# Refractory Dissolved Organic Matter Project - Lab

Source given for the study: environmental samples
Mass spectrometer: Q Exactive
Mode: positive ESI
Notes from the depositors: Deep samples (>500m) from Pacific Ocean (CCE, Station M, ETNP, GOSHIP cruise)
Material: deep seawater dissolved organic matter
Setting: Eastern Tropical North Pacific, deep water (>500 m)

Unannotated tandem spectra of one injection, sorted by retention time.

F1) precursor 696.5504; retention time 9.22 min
peak_list <- data.frame(mz = c(147.923, 149.187, 209.199, 210.184, 218.765, 219.752, 226.180, 227.211, 268.265, 328.138, 385.419, 417.346, 418.332, 435.360, 536.056, 547.200, 592.025, 595.638),
  intensity = c(6, 6, 6, 100, 7, 6, 17, 79, 7, 7, 7, 12, 8, 15, 6, 11, 6, 6))

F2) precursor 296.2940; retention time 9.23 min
peak_list <- data.frame(mz = c(77.881, 93.865, 132.828, 137.040, 149.989, 271.869, 279.233, 296.294),
  intensity = c(1, 1, 1, 1, 1, 1, 1, 100))

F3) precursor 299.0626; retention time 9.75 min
peak_list <- data.frame(mz = c(51.992, 67.085, 72.037, 90.972, 129.166, 155.142, 156.147, 198.002, 225.127, 246.230, 252.291, 281.155, 295.875),
  intensity = c(38, 38, 43, 43, 44, 47, 84, 41, 44, 80, 48, 100, 41))

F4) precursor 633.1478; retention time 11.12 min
peak_list <- data.frame(mz = c(155.947, 159.827, 175.062, 248.161, 250.177, 266.171, 340.997, 390.296, 405.365, 406.291, 424.126, 475.353, 586.170, 617.886, 633.147),
  intensity = c(1, 1, 1, 14, 18, 27, 1, 3, 1, 24, 1, 2, 1, 1, 100))

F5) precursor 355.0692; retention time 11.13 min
peak_list <- data.frame(mz = c(73.046, 79.021, 91.057, 93.036, 109.067, 114.073, 133.103, 266.996, 268.977, 285.009, 286.988, 303.019, 304.997, 326.034, 339.038, 355.069),
  intensity = c(7, 1, 100, 2, 4, 31, 1, 1, 31, 71, 31, 45, 7, 1, 3, 76))

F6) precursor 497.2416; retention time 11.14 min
peak_list <- data.frame(mz = c(218.127, 236.137, 259.153, 302.103, 320.114, 343.129, 371.162, 383.220, 405.202, 497.241),
  intensity = c(100, 21, 10, 47, 16, 7, 1, 5, 2, 2))

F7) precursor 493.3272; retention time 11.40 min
peak_list <- data.frame(mz = c(72.079, 134.991, 142.143, 163.099, 259.990, 324.650, 326.116, 330.097, 461.917, 493.321),
  intensity = c(4, 4, 5, 5, 4, 5, 4, 5, 4, 100))

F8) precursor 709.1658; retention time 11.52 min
peak_list <- data.frame(mz = c(235.297, 709.164),
  intensity = c(1, 100))

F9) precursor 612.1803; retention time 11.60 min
peak_list <- data.frame(mz = c(91.057, 114.073, 167.055, 239.094, 240.095, 241.091, 285.008, 287.010, 299.061, 300.061, 301.058, 303.019, 355.069, 356.069, 357.066, 373.078, 375.077, 420.992),
  intensity = c(47, 12, 32, 57, 18, 26, 21, 13, 39, 16, 34, 13, 62, 37, 100, 12, 21, 20))

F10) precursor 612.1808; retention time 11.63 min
peak_list <- data.frame(mz = c(91.057, 114.073, 167.055, 239.094, 240.095, 241.091, 285.008, 287.010, 299.061, 300.061, 301.058, 303.019, 355.069, 356.069, 357.067, 373.079, 375.077, 420.992),
  intensity = c(47, 11, 32, 61, 20, 26, 20, 14, 41, 17, 34, 13, 60, 40, 100, 13, 21, 20))

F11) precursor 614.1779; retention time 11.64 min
peak_list <- data.frame(mz = c(91.057, 167.055, 239.094, 240.095, 241.091, 287.007, 299.061, 300.061, 301.058, 302.058, 303.059, 355.068, 356.069, 357.067, 358.067, 359.065, 375.077, 422.987),
  intensity = c(44, 28, 37, 23, 45, 21, 18, 17, 43, 18, 15, 20, 24, 100, 44, 57, 19, 16))

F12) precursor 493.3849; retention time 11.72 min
peak_list <- data.frame(mz = c(102.005, 144.070, 327.356, 381.265, 433.363, 493.388),
  intensity = c(3, 3, 3, 5, 29, 100))
